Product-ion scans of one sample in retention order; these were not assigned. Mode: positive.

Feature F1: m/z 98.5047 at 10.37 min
{(96.0024,10000), (95.0072,660), (88.9419,638), (88.0151,615), (86.9970,9771), (85.9994,729), (77.9921,547)}

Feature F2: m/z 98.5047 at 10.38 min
{(96.0017,7861), (95.9795,703), (95.0032,543), (90.9409,1022), (86.9957,10000), (77.9877,1470)}

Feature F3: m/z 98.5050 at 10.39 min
{(97.0030,979), (96.0021,7212), (90.9433,623), (88.9496,594), (87.9953,742), (86.9964,10000), (77.9689,891)}

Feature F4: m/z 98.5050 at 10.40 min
{(96.0015,9541), (92.0296,838), (90.9413,2189), (87.9987,838), (87.0415,486), (86.9962,10000), (85.9977,1405)}

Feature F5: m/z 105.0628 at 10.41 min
{(105.0612,10000), (103.0474,2362), (103.0099,712), (79.0469,1456)}

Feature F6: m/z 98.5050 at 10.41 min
{(96.0008,7061), (90.9408,1216), (86.9952,10000), (77.9899,1039)}

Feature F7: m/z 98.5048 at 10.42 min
{(96.8937,676), (96.0016,4805), (90.9320,676), (86.9962,10000), (77.9916,1103)}

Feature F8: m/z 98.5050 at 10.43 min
{(96.0030,9160), (95.0046,1302), (86.9975,10000), (85.9983,1344), (77.9896,840)}

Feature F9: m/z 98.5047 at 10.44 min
{(96.0019,10000), (95.9526,475), (95.0028,377), (90.9376,1425), (86.9960,9009), (85.9993,1019)}

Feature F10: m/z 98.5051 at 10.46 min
{(96.0032,9897), (90.9393,501), (88.0145,1003), (87.9913,777), (87.0485,576), (86.9953,10000), (86.9668,977), (86.0015,677), (85.9861,727)}

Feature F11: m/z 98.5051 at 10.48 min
{(96.0023,8530), (95.0074,773), (90.9393,1528), (87.9960,755), (86.9972,10000), (85.9979,1302), (79.0110,490)}

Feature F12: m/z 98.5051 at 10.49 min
{(96.0018,3123), (95.0256,366), (93.9980,674), (88.0157,559), (86.9958,10000), (77.9907,636)}

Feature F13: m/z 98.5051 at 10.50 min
{(96.0016,5283), (95.0030,909), (90.0012,614), (88.9471,516), (87.9375,762), (86.9969,10000), (82.9867,639), (79.0085,712), (74.9641,565)}

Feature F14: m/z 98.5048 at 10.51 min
{(96.9970,675), (96.0014,10000), (90.9408,429), (86.9967,5830), (85.9958,695), (85.0147,716), (77.9903,613)}

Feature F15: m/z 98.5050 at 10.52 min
{(96.0013,5103), (95.0919,221), (94.9973,522), (90.9402,542), (86.9958,10000), (86.0861,402)}

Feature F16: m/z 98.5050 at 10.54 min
{(97.0012,928), (96.0028,8564), (95.9826,748), (90.9390,688), (89.9289,509), (87.1161,898), (86.9968,10000), (85.9992,1257), (77.9840,389), (76.9921,1257)}

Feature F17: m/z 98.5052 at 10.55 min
{(96.0027,10000), (95.0032,714), (92.9906,476), (90.9431,452), (87.0281,738), (86.9958,9404), (85.9980,1310), (77.9897,714)}

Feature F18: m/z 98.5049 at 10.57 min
{(96.1031,338), (96.0020,7607), (95.0021,822), (90.9395,1305), (86.9968,10000), (85.9969,1328)}

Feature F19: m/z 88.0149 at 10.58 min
{(86.0013,10000)}

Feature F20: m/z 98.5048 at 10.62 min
{(96.0007,9761), (94.9999,1281), (90.9388,640), (86.9959,10000)}

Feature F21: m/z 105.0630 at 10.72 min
{(105.0633,10000), (103.0401,1069), (102.0134,668), (86.9290,423), (79.0461,1403)}

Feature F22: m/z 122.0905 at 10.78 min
{(122.0917,2290), (113.9556,303), (110.9722,621), (106.0675,1200), (105.0619,10000), (104.0026,235), (103.0463,786), (80.9837,248), (79.0430,235)}

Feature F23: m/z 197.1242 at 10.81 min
{(197.1247,10000), (172.9790,283), (169.1288,1034), (169.0846,241), (156.9526,326), (154.0686,1304), (153.0574,680), (152.9257,326), (141.1249,411), (126.9492,255), (124.1036,297), (98.0489,496), (95.0435,312)}

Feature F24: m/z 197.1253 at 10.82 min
{(197.1247,10000), (191.1453,317), (174.9778,376), (169.1330,1327), (154.0674,792), (148.0592,594), (145.9348,673), (144.9630,455), (141.1328,555), (137.0445,574), (135.9432,555), (131.9696,732), (130.9694,455), (128.9428,317), (126.0807,475), (125.1108,376), (124.1066,1168), (112.1049,436), (100.0657,594), (98.0413,416)}

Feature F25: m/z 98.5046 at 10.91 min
{(96.0020,5737), (95.0064,755), (86.9956,10000), (85.9943,1359), (77.9902,1584)}

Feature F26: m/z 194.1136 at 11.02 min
{(194.1136,10000), (191.0367,707), (190.9799,707), (188.9294,741), (183.9139,640), (182.0308,875), (181.1310,673), (178.9520,673), (176.1100,808), (170.9616,573), (169.9647,977), (167.1300,741), (148.0923,775), (138.0592,808), (136.9481,673), (136.0384,1145), (135.0383,2222), (125.0883,707), (121.0266,539), (118.9356,640), (115.9954,707), (109.9184,808)}

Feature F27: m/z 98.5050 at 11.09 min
{(96.1036,513), (96.0020,4395), (87.1009,1099), (87.0330,916), (86.9972,10000), (86.0004,1501), (79.0119,732)}

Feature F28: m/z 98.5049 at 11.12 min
{(96.0016,3267), (86.9965,10000), (85.9946,933), (74.9286,1333)}

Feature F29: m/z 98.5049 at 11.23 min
{(96.0024,6665), (89.9539,1085), (88.9441,1240), (86.9965,10000)}

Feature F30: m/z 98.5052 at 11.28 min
{(96.0014,4541), (90.9379,439), (88.0148,1208), (86.9961,10000), (81.9271,769)}

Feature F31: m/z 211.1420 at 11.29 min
{(211.1416,10000), (194.1083,161), (189.0424,177), (187.9640,269), (183.1718,208), (183.1435,584), (167.0073,231), (166.1161,146), (162.0024,331), (161.0027,169), (158.9576,169), (155.1455,146), (154.0656,400), (151.0422,238), (139.1311,161), (139.0328,169), (138.1211,200), (127.0810,377), (103.9308,238), (90.8976,261), (86.0877,1991), (83.0405,184)}

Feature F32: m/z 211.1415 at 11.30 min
{(211.1419,10000), (206.0362,235), (185.1669,293), (185.1326,258), (183.1478,774), (164.1071,375), (159.0315,258), (155.1515,270), (141.1010,387), (138.1219,305), (129.0681,235), (127.0737,188), (114.0878,211), (113.9549,316), (86.0896,1993), (84.9484,281)}

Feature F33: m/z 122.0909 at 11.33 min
{(122.0915,2646), (117.9527,246), (109.0201,246), (106.0634,341), (105.0626,10000), (105.0164,423), (103.0486,273), (99.9414,682), (98.9664,382), (79.0469,1487), (77.0298,341)}

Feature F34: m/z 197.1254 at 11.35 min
{(197.1249,10000), (192.9706,302), (173.0790,748), (169.1299,1339), (167.9730,289), (154.0697,1025), (142.9579,145), (141.1345,265), (139.0644,374), (128.0136,302), (124.1071,603), (100.0676,157), (98.0509,651), (81.0626,241)}

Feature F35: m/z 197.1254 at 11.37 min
{(197.1249,10000), (185.9632,245), (181.0575,401), (179.0965,312), (175.9933,167), (173.9683,201), (172.9723,290), (169.1316,1360), (155.9639,234), (154.0634,524), (153.0866,379), (152.1061,256), (143.9731,234), (137.0608,234), (127.0823,178), (124.1080,201), (113.9821,345), (98.0557,524), (81.0249,223)}

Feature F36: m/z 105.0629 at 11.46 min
{(105.0640,10000), (103.0467,1061)}

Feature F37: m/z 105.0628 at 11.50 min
{(105.0632,10000), (103.0464,1775), (100.0139,679), (97.0035,494), (79.0461,1420)}

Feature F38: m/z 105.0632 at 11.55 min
{(105.0633,10000), (103.0459,1100), (79.0455,1432), (77.0313,519)}

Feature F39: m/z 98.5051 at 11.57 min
{(98.5062,3428), (95.9964,1857), (95.0031,1952), (89.5922,1333), (86.9966,10000)}

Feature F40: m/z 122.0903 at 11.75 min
{(122.0894,2061), (118.0853,210), (110.0094,328), (105.0621,10000), (105.0280,328), (98.9392,302), (79.0460,1536)}

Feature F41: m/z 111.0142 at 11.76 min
{(109.0156,1635), (108.9669,961), (106.0080,4807), (100.0047,1346), (99.0000,1202), (98.0006,1779), (97.0018,7354), (96.0021,10000), (89.9959,1346), (87.9964,7646), (86.9972,5527), (77.9950,1106)}

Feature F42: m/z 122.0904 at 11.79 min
{(122.0898,1891), (106.0632,1132), (105.0627,10000), (104.0520,245), (103.0467,292)}

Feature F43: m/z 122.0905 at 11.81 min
{(122.0906,1968), (105.0628,10000), (79.0439,1037)}

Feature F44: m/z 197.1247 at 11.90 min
{(197.1276,10000), (192.9708,545), (174.9622,618), (169.1302,945), (156.9638,1091), (155.0734,873), (154.0668,1200), (150.1035,618), (142.0438,691), (141.1378,764)}

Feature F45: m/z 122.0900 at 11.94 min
{(122.0916,1356), (106.0671,1479), (105.0625,10000), (105.0282,508), (103.0515,293), (79.0460,262)}

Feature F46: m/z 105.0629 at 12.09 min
{(105.0615,10000), (87.9968,1830), (79.0445,2042)}

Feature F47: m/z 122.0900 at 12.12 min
{(122.0908,2583), (105.0634,10000), (103.9508,663), (96.9341,569), (90.9403,474), (79.0459,616), (77.0298,1304)}

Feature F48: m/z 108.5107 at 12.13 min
{(101.0032,2201), (98.0035,1636), (97.0001,5786), (95.9989,6543), (93.9485,1257), (90.8949,1447), (87.9974,1824), (86.9972,10000), (82.9884,2327)}

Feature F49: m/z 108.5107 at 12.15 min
{(107.0045,884), (106.0112,2988), (105.0080,1920), (97.0030,3689), (96.0017,4268), (95.0038,1920), (87.9944,823), (86.9960,10000), (85.9991,579), (78.9889,975), (77.9897,915)}

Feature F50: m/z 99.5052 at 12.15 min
{(97.0018,10000), (96.0035,2067), (87.9971,1107), (86.9971,6567)}

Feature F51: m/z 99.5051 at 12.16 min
{(97.9992,1602), (97.0022,6245), (96.0025,10000), (89.9981,801), (88.9930,1213), (87.9954,1282), (86.9984,2174), (78.9891,870), (74.9296,275)}

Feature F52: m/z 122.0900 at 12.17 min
{(122.0904,1771), (106.0671,1353), (105.0628,10000), (92.8954,400), (87.9968,667), (79.0473,1028), (78.9654,571), (75.9453,419)}

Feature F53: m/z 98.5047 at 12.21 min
{(97.0027,1009), (96.0006,5459), (95.0046,685), (88.9463,937), (86.9960,10000), (86.0057,594), (78.9899,504), (77.9899,522), (76.9917,522)}

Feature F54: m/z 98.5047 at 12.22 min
{(97.0018,2065), (96.0015,10000), (95.0039,285), (90.9392,427), (89.9425,385), (87.9964,370), (86.9965,6211), (84.9379,413), (82.9906,413), (78.9909,427)}

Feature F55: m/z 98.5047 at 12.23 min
{(97.0033,817), (96.0016,10000), (95.0062,291), (90.9370,366), (89.0065,272), (88.0501,216), (87.1246,319), (86.9954,4976), (86.9035,244), (86.1085,235), (85.9994,873), (77.9905,1061)}

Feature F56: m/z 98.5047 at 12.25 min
{(97.0029,1051), (96.9611,223), (96.0015,5933), (95.0047,437), (94.0775,298), (90.9405,651), (87.9948,298), (87.0825,326), (86.9963,10000), (77.9899,1070), (76.9938,344)}

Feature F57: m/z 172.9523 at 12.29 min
{(168.9456,797), (167.9459,2566), (161.0649,840), (159.9656,797), (151.9310,4514), (149.9840,797), (149.9357,10000), (145.9357,797), (143.9881,487), (143.9683,752), (133.9182,1062), (133.8977,487), (131.9209,4956), (130.9140,1858), (116.9652,752), (108.9059,1327), (90.8996,840)}

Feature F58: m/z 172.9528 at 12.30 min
{(171.0534,1111), (167.9402,4028), (159.9864,1343), (156.0393,1945), (155.9653,972), (151.9368,2268), (150.9494,1296), (149.9328,10000), (143.9538,926), (137.0169,3103), (133.9187,2686), (131.9570,972), (131.9256,2917), (119.9389,695), (102.9619,1111), (98.9810,648), (92.8933,833), (91.8931,833), (90.8925,2177)}

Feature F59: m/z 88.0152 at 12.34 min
{(76.9934,10000), (74.9269,7185)}

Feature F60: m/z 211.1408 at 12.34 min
{(211.1391,10000), (189.9986,767), (189.0797,967), (186.9255,600), (183.1521,967), (180.9059,867), (178.9127,367), (170.9806,800), (167.9450,1000), (160.9681,867), (149.9308,400), (147.9370,800), (143.9918,634), (131.9182,634), (125.9838,367), (124.0015,1234), (98.9656,533), (98.0504,933), (88.9421,900), (86.9480,733), (86.0847,1000), (84.9507,3101)}

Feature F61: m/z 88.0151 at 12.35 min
{(88.0155,10000), (77.9911,9371)}

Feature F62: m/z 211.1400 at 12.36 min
{(211.1396,10000), (188.0199,844), (187.0214,562), (183.1443,719), (179.1198,531), (177.0768,562), (167.9462,594), (162.9940,812), (154.0711,1344), (153.8831,594), (143.9907,656), (140.9821,1125), (138.1160,656), (137.9319,750), (127.1155,1125), (125.9821,719), (114.0894,562), (88.9458,625), (86.0905,1843), (84.9523,562)}

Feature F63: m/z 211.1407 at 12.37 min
{(211.1404,10000), (207.9914,1300), (199.9921,929), (198.9459,898), (189.0770,774), (183.1413,1207), (178.0100,898), (167.9507,743), (167.1480,1146), (166.1248,619), (155.1545,1083), (154.0650,1362), (149.0033,867), (148.9651,805), (141.0632,774), (126.9153,898), (125.9831,836), (114.0867,743), (99.0565,712), (98.9863,774), (98.0527,1486), (86.0877,2322)}

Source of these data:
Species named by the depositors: Homo sapiens
Instrument: maXis
Setting: aerobic
Extract: SPE, 100% methanol elution
Medium: tryptic soy broth
Material: culture supernatant
Strain: Actinomyces massiliensis F0489
Method: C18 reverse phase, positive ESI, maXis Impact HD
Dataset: HMP cultures full set
MassIVE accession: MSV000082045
